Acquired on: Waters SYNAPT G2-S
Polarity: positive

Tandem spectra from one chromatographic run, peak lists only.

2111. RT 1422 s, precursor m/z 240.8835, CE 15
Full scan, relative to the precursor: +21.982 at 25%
133.9105	357
134.8937	427
134.9037	271
135.9123	457
142.0341	214
142.8882	300
147.9029	314
151.9023	599
152.9018	239
160.9126	514
165.9114	999
169.9313	341
179.9856	585
186.9885	271
203.8954	228
207.9333	414
224.9118	257
226.0698	585

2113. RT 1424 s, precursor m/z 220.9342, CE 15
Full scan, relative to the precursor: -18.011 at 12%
116.9212	362
116.9289	304
116.9739	333
118.9153	430
129.0709	594
134.9928	348
135.9236	854
138.9626	376
139.0760	345
144.9053	825
147.9032	492
149.1041	333
150.9122	796
151.9231	376
162.9067	999
173.0804	521
181.1035	860
191.0001	420

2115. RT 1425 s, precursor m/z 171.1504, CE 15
110.9547	474
114.9485	271
115.0528	542
126.9313	271
127.0547	440
131.9301	406
143.0867	542
155.0648	322
157.0419	999

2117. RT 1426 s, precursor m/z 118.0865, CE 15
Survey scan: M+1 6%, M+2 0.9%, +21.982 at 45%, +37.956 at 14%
100.4200	422
100.9678	533
110.4579	720
111.2707	999
118.0897	532

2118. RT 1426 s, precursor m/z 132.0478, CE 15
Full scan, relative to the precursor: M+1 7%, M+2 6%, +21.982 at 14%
100.8551	999
102.1030	295
116.0583	295
132.0482	826

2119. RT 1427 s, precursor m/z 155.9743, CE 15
113.9489	999
132.9613	729
141.0521	675

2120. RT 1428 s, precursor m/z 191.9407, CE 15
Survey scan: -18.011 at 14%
106.9503	164
107.0491	749
112.9016	397
116.9312	507
122.0725	185
124.9613	164
132.9009	417
132.9069	861
134.8946	312
134.9064	187
135.0433	857
140.9587	148
150.9174	117
151.9087	234
152.9044	999
162.1345	390
173.1257	203
174.9821	250

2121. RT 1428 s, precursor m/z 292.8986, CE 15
132.9019	609
133.9011	515
140.9173	500
148.9495	437
192.8748	531
193.8895	421
196.8803	531
202.8967	546
204.8918	578
206.8909	484
207.9048	734
211.0682	468
214.8349	406
228.9130	546
258.8989	968
266.8930	749
276.8928	500
278.7836	999

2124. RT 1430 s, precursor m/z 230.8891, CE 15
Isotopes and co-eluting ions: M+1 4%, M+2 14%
116.9431	248
132.0205	231
132.0815	405
132.9029	999
142.9278	272
147.0537	198
148.0439	454
150.9129	669
150.9189	310
150.9272	288
151.0847	173
168.9258	669
172.0117	652
172.9331	215
173.9347	173
197.8997	164
203.0802	231
216.9416	198

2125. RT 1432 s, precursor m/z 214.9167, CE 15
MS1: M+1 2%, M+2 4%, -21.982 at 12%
106.9546	382
110.9523	244
111.9236	454
114.9492	296
116.9146	234
116.9286	419
124.9645	259
128.9647	271
129.8940	284
140.9066	234
142.9152	210
142.9655	296
146.8934	518
154.9778	999
171.0689	481
182.9780	259
196.8730	333
199.0883	345

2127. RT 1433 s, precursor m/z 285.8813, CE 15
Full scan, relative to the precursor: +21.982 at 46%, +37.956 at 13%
112.9188	339
127.8757	297
128.8742	492
132.0039	359
132.9034	318
132.9816	297
156.8853	999
156.8947	308
164.9175	359
171.8688	492
172.8609	595
188.9071	359
191.8862	543
209.8767	949
212.8761	380
244.9032	431
246.8933	431
247.0261	461

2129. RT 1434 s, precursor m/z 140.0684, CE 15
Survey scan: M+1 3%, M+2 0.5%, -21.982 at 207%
100.9563	350
104.4703	999
126.8290	550
137.3562	649
140.0662	724

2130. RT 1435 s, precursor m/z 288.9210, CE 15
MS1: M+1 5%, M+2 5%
116.9075	333
145.8748	392
155.0877	304
158.8710	284
164.9314	321
172.8641	382
173.8655	617
195.8841	460
196.9141	441
202.9151	304
208.9079	274
227.8842	392
230.9160	313
232.9102	999
242.8969	343
247.0352	353
250.9114	284
260.9208	480

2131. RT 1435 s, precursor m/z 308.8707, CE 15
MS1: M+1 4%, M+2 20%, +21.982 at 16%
102.9959	181
158.8803	145
160.9181	139
176.1616	155
177.0516	99
181.0606	175
184.0564	105
186.9203	109
189.1669	310
209.8734	999
210.8715	198
218.8787	122
228.8854	119
233.8582	99
245.8969	105
254.8456	109
258.8960	109
306.0877	152

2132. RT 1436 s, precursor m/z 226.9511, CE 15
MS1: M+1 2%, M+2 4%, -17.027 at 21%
128.9402	607
132.9034	529
132.9262	529
134.9008	907
139.0553	626
149.0334	999
149.9063	939
149.9108	646
150.0030	548
150.9087	762
150.9131	920
153.0711	568
159.0592	646
167.8792	803
176.9075	509
191.0894	588
193.9796	764
210.0767	666

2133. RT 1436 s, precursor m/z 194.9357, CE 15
107.0494	999
114.9496	262
118.9219	226
120.9537	511
124.9639	464
127.0876	285
134.9045	238
136.0503	250
136.9036	975
136.9783	321
141.0682	202
143.0630	357
149.9069	357
152.9767	190
156.9741	250
162.9934	214
177.9167	274
177.9796	369

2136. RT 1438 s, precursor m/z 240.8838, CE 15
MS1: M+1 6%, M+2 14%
105.0720	638
108.0439	999
115.0509	786
133.9129	404
143.9066	404
147.9260	786
151.9196	595
162.9117	404
165.8365	954
167.9201	680
170.0852	446
175.0868	446
182.9973	404
196.9233	486
198.8294	553
204.9219	786
224.9191	829
231.8311	489

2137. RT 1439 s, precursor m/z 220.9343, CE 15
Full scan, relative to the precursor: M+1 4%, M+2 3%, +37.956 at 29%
113.9096	295
120.9534	227
127.9391	149
132.9027	999
132.9666	235
140.9094	144
140.9626	363
147.9030	204
148.9103	666
152.0371	318
168.0809	348
168.9106	197
173.0804	189
177.0450	182
190.9979	515
202.2307	144
209.0172	379
218.7442	250

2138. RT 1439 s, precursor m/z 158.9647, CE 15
100.9318	947
142.9057	999

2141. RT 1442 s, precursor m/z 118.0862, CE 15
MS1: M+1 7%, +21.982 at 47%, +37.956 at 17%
102.0142	359
104.0073	285
118.0869	999

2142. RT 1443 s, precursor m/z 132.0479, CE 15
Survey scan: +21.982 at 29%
112.9247	110
117.1043	292
126.0689	859
132.0481	999

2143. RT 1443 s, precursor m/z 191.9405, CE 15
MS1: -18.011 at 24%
107.0522	809
116.9311	166
120.9648	147
132.9042	573
134.8895	323
134.9041	113
134.9088	153
135.0468	999
148.9158	140
150.9126	397
152.9035	257
152.9179	213
158.9623	118
176.9237	301
189.0354	228

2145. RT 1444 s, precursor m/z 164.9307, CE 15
122.2518	761
136.9040	999

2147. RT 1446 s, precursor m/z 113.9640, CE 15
100.4254	999
106.4138	565

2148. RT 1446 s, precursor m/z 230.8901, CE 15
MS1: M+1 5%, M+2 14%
114.9169	510
116.9430	312
128.8728	287
129.9347	524
132.9034	986
147.9774	400
148.9108	849
158.0991	400
159.1188	400
167.9188	974
168.8899	287
168.9214	348
170.9270	387
172.9302	337
197.1912	350
198.9278	999
201.0903	475
213.1307	362

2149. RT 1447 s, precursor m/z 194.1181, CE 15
105.9633	353
107.0475	918
113.9055	182
120.9546	749
122.0072	395
122.9685	263
132.9660	152
133.9031	192
133.9758	223
134.8909	314
135.0453	999
138.9668	698
141.9569	304
149.0455	209
151.0534	170
152.9032	149
152.9097	180
165.0728	152

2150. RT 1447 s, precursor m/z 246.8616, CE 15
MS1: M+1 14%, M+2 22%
100.9288	423
112.8993	400
128.8732	547
132.9059	547
133.9117	464
144.8700	340
144.9152	999
144.9201	518
145.0184	340
147.9030	382
147.9109	371
153.0720	784
160.9130	453
160.9785	537
188.9012	504
188.9059	559
205.9768	444
229.8392	351

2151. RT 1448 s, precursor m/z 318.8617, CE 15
118.9244	286
136.0627	332
140.9259	344
144.8699	321
170.8660	530
170.8725	364
172.8636	999
190.8793	573
192.8793	550
222.8291	458
231.8588	298
232.8698	298
256.8528	401
260.8300	332
262.8637	539
300.8559	321
302.0236	344
311.0768	298

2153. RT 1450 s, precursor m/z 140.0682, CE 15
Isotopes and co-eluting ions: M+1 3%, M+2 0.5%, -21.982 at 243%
138.8699	999
140.0705	487

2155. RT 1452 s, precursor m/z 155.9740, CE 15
100.9318	551
116.0476	327
132.9053	999
136.9730	448
138.9518	706
140.9586	740
150.9163	465

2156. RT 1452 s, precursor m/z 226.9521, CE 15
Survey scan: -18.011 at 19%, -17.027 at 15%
100.0766	134
112.8992	218
120.9750	151
128.0604	151
132.9052	495
148.9105	428
149.9060	999
150.9153	260
154.0721	210
158.0687	157
166.9172	260
167.9169	395
168.9207	235
188.8616	227
190.9307	243
192.9799	218
194.9050	336
210.9888	201

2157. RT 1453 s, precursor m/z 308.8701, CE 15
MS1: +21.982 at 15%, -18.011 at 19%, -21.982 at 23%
156.0902	356
174.0325	609
178.9065	245
184.9051	229
201.8579	221
209.8669	356
209.8740	829
210.8778	999
211.8755	300
213.1723	308
213.8887	221
217.9006	427
246.8984	538
250.8985	247
250.9028	441
255.8410	229
270.9161	672
288.9975	403

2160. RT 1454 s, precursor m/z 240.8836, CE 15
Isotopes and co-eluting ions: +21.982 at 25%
132.9011	396
134.9146	603
136.9031	896
138.9130	276
150.9147	327
151.9202	879
153.0719	379
164.8983	362
167.9201	999
174.9942	379
180.9392	551
184.0894	723
187.8177	517
194.8707	310
206.9008	620
219.1353	465
222.9100	672
226.9247	482

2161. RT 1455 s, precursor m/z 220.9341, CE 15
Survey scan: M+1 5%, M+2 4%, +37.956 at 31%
118.9220	461
124.9673	538
132.9034	903
140.9561	575
143.9271	615
147.9016	941
152.9097	576
152.9313	730
155.0822	500
162.9101	692
163.9209	999
165.0695	922
165.9131	747
176.0625	442
180.9301	596
188.9067	519
190.0614	442
209.0156	440

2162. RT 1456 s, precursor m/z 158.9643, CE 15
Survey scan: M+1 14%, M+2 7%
105.0698	566
129.0738	999
132.0555	966
143.0744	932

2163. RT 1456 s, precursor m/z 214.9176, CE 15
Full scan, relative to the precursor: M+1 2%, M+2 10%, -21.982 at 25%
106.9547	340
106.9647	500
120.9534	318
128.0368	454
131.0730	704
135.9050	340
136.9321	409
154.9135	318
156.8998	613
158.0943	636
170.0623	363
173.7906	363
176.0800	568
178.9176	363
180.9061	568
199.0484	999
202.0816	999

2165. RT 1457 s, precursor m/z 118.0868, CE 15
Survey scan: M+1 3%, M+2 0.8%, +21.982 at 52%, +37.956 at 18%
118.0824	723
118.0867	999

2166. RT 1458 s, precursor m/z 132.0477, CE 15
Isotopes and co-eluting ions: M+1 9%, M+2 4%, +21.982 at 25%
111.1412	999
132.0457	813

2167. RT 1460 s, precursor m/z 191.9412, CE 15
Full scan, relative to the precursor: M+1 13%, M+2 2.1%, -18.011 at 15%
102.1216	325
107.0477	999
107.0526	240
117.0683	72
118.9199	124
124.9621	108
128.8915	72
128.9125	263
132.9010	217
132.9067	82
135.0415	184
135.0454	461
136.0470	165
140.9596	77
146.9664	119
148.9094	83
150.9141	377
165.0694	227

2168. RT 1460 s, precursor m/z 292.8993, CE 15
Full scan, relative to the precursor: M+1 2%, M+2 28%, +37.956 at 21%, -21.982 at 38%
111.9795	267
129.1285	236
162.9460	317
180.9241	277
186.8844	386
190.8488	277
194.8745	247
194.9137	237
209.8728	237
213.8396	287
213.8983	287
214.9517	406
218.8806	257
218.9321	297
234.8704	247
242.8791	366
247.0151	999
250.8362	237

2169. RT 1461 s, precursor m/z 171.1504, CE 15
114.9473	252
116.9310	999
132.9633	216
136.9333	288
138.9536	288
138.9626	234
156.9577	207
160.0891	342

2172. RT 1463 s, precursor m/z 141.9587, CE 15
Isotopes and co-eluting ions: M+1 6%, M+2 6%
101.9391	999
104.0061	996
128.0569	825

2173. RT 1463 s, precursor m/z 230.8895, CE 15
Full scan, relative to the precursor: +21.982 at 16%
112.8996	156
116.9454	418
127.0530	270
128.9421	197
132.9059	753
133.0861	344
133.8959	336
138.9771	180
143.0880	500
144.9041	172
147.0272	197
150.9141	999
152.9028	401
160.9199	246
164.9454	180
168.9256	164
170.9170	328
171.0807	188

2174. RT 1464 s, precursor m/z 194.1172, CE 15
107.0479	263
113.9400	104
114.9499	465
116.9330	109
118.9201	206
120.9546	208
122.9667	148
134.8944	296
135.0462	999
135.8955	126
138.8859	109
150.9757	126
152.9044	427
156.9057	175
156.9742	148
167.0241	175
178.9336	159
179.0680	186

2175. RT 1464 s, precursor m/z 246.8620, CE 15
100.9266	200
112.9007	207
112.9200	227
116.9214	448
116.9354	234
127.8897	214
129.9019	241
132.9040	303
133.0708	599
144.9159	999
147.9035	255
149.9067	785
154.8999	179
160.9140	248
165.9152	247
188.9031	513
191.9195	282
198.9289	351

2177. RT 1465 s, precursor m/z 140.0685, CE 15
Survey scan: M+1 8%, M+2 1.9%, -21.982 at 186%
100.9550	422
101.9589	866
102.0164	977
103.0206	999

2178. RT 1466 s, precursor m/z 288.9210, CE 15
109.9829	357
111.8928	999
112.8760	567
120.9716	518
144.8652	579
144.8698	888
149.0214	617
156.8865	432
158.9256	565
165.8793	358
172.8593	483
172.8633	452
212.8689	653
214.8316	604
228.8919	407
232.9028	765
245.8789	382
267.0436	641

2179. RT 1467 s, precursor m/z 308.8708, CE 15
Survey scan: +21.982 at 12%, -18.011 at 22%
135.0054	163
158.8645	118
159.9475	106
188.8631	213
196.8963	118
206.9008	112
209.8753	999
210.8701	99
210.8777	143
222.9180	106
224.9118	177
227.8846	201
246.8951	106
251.8978	101
256.8311	139
261.9006	98
276.9048	417
278.8536	109

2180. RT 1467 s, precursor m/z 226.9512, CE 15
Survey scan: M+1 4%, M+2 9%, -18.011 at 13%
120.9747	981
129.8796	606
132.9077	999
139.9984	767
145.9182	869
147.9083	642
148.9094	981
149.9070	963
149.9167	642
150.9150	910
151.9896	678
154.9123	945
167.8774	660
180.9494	678
183.9679	820
187.9795	589
189.9804	749
209.1577	714

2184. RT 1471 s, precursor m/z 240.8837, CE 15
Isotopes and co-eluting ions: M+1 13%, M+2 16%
118.0717	412
125.0728	539
132.9053	460
133.9055	440
134.8860	729
134.9060	650
136.9022	412
149.0567	619
150.9163	602
159.9397	539
162.9110	856
166.0795	856
167.0820	809
197.0857	999
207.9236	888
208.8101	444
215.0430	444
224.0990	507

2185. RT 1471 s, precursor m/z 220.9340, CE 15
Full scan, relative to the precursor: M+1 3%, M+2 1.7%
103.9448	368
109.0975	383
111.8947	421
118.9390	999
122.9722	683
130.0738	947
132.0844	973
136.9173	421
145.9130	394
157.9399	894
175.0356	973
176.8754	526
177.1633	999
186.9505	394
194.0671	841
195.1163	789
207.0327	762
215.8308	447

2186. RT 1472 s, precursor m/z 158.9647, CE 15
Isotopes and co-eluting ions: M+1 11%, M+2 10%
100.9318	991
105.0719	999
133.0697	553
146.0332	701

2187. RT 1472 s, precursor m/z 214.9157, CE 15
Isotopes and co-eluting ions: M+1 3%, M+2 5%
118.9182	979
120.9545	999
121.0218	467
129.8820	477
135.9071	382
136.9027	979
138.8862	406
139.8708	525
151.9274	879
157.0274	382
158.9297	549
168.9949	501
170.0622	495
173.0817	549
174.9361	525
180.8976	430
183.0333	525
196.8878	764

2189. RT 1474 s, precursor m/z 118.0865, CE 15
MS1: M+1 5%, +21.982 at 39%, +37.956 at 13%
103.1546	999

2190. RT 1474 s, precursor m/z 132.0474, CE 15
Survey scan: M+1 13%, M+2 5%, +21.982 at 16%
115.4187	245
115.9051	999
116.0159	149
132.0489	331

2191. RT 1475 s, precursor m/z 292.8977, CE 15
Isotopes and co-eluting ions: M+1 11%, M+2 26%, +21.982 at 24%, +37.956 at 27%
116.9216	475
120.0907	865
120.9353	475
134.9465	678
163.9122	594
180.8668	475
180.9198	999
200.9197	492
204.8966	543
208.9818	492
211.8817	848
228.9362	628
240.0973	628
248.8844	780
249.1417	475
265.0171	526
276.9028	774
281.0518	458

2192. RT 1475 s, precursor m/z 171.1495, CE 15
106.9566	144
112.9560	165
116.9354	402
120.9497	185
120.9559	999
134.9423	196
138.9639	391
156.0826	330
158.0949	340
159.0813	278

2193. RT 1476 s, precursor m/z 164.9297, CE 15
106.9482	476
109.0629	809
136.8287	404
153.0513	999

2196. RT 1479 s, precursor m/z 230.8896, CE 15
111.8924	264
120.0092	97
124.0353	180
132.9042	999
133.1455	162
133.8617	97
134.8916	153
144.9224	153
148.9093	444
150.9143	338
162.9766	106
166.0334	102
168.9268	136
169.9168	245
177.0993	106
189.9514	148
197.8932	236
198.9310	153

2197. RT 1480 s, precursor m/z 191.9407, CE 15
105.0697	164
106.9524	85
107.0496	999
123.0662	176
126.9620	182
132.0780	159
132.9028	114
134.0927	165
134.8916	505
135.0413	511
136.0434	125
136.9297	136
140.9628	85
150.9109	244
150.9663	182
152.9034	148
168.9268	159
175.9204	358

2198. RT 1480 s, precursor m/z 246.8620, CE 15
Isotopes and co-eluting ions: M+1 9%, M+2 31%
100.9280	914
109.1007	426
116.9200	317
132.9033	999
144.9153	901
145.9081	317
149.9053	658
149.9208	597
151.9229	341
160.9141	451
188.9056	378
190.9001	378
192.9803	353
198.9325	634
200.9334	402
216.9380	524
218.8177	341
230.1015	366

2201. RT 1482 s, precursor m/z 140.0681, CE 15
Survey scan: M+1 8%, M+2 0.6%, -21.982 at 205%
100.9555	311
100.9590	534
121.8750	410
129.1472	999

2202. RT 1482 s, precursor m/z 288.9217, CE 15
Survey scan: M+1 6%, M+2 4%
128.8727	260
130.8728	232
140.9181	177
142.9944	232
168.0951	215
172.8643	718
177.9795	204
186.9136	215
190.8781	177
194.8798	193
196.8768	215
206.9195	221
212.8706	215
214.8282	215
220.1807	999
220.8816	226
247.0358	409
276.9832	182

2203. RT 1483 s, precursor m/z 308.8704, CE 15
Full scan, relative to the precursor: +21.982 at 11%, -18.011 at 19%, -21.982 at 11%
138.8619	389
160.9183	459
196.9169	449
209.8717	999
209.8791	709
210.8788	713
211.8814	399
224.9115	419
227.8839	588
228.9653	469
250.1244	349
250.9112	489
252.8501	389
257.1955	409
262.8595	359
292.9037	359
294.8718	519
295.1486	349

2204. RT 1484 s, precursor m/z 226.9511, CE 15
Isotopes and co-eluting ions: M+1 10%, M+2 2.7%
102.9554	761
124.9016	257
132.9019	523
134.8936	273
134.9112	211
143.0578	413
149.1535	293
149.9075	999
150.9160	211
156.9797	422
162.9092	321
171.9097	248
180.1728	312
183.7810	220
192.9198	349
192.9806	266
210.0097	229
219.9718	339

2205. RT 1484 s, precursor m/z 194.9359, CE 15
107.0492	500
116.9295	352
120.9497	352
120.9571	999
128.0621	443
132.9033	261
134.8936	318
134.9418	318
135.0450	579
135.1223	295
138.9656	511
140.9627	465
142.8988	279
142.9043	398
152.9022	431
155.9761	329
156.9742	511
182.0302	272

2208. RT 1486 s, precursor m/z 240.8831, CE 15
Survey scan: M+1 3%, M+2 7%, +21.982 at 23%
109.0657	621
132.0983	545
132.9022	905
132.9209	469
133.0748	999
134.9084	550
136.9039	590
139.9769	515
144.9856	424
149.9058	393
151.9247	757
165.9123	439
184.0739	545
185.8831	500
190.9336	742
201.9199	424
206.8835	439
215.8352	545

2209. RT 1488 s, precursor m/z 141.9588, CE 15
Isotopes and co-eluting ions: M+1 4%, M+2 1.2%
100.9335	999
122.0208	856

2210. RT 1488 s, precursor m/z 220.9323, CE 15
115.9026	354
118.9147	372
129.8986	279
131.0829	261
133.9122	391
134.9042	279
142.9611	466
150.9159	503
153.0883	279
156.9028	335
163.9170	394
163.9235	999
174.9390	410
196.9183	726
218.0914	503

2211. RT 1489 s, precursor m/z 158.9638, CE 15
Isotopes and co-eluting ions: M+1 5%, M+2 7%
100.9332	999
107.0482	874
118.0540	545
122.9689	999

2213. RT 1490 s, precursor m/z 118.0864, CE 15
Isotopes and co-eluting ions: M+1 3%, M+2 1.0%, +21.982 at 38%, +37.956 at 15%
102.0110	999

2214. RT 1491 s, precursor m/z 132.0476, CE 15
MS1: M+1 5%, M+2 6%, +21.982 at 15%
102.6071	182
103.5318	999
117.0587	252
118.0639	173

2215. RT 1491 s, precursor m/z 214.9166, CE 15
107.9529	419
109.0657	432
118.9213	382
128.9044	579
130.9124	309
134.9019	395
135.9064	579
138.8902	419
138.9631	308
145.0250	493
156.9814	567
162.1272	801
163.0535	629
176.0507	493
182.9878	308
187.1294	321
189.0176	999
200.9284	777

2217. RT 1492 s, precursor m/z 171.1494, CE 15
106.9532	624
108.9607	352
114.9501	500
116.9329	999
118.9209	354
118.9736	333
120.9525	395
122.9723	312
124.9665	291
128.1057	812
138.9625	416
138.9689	874
142.0884	833
144.0791	622
154.0302	395
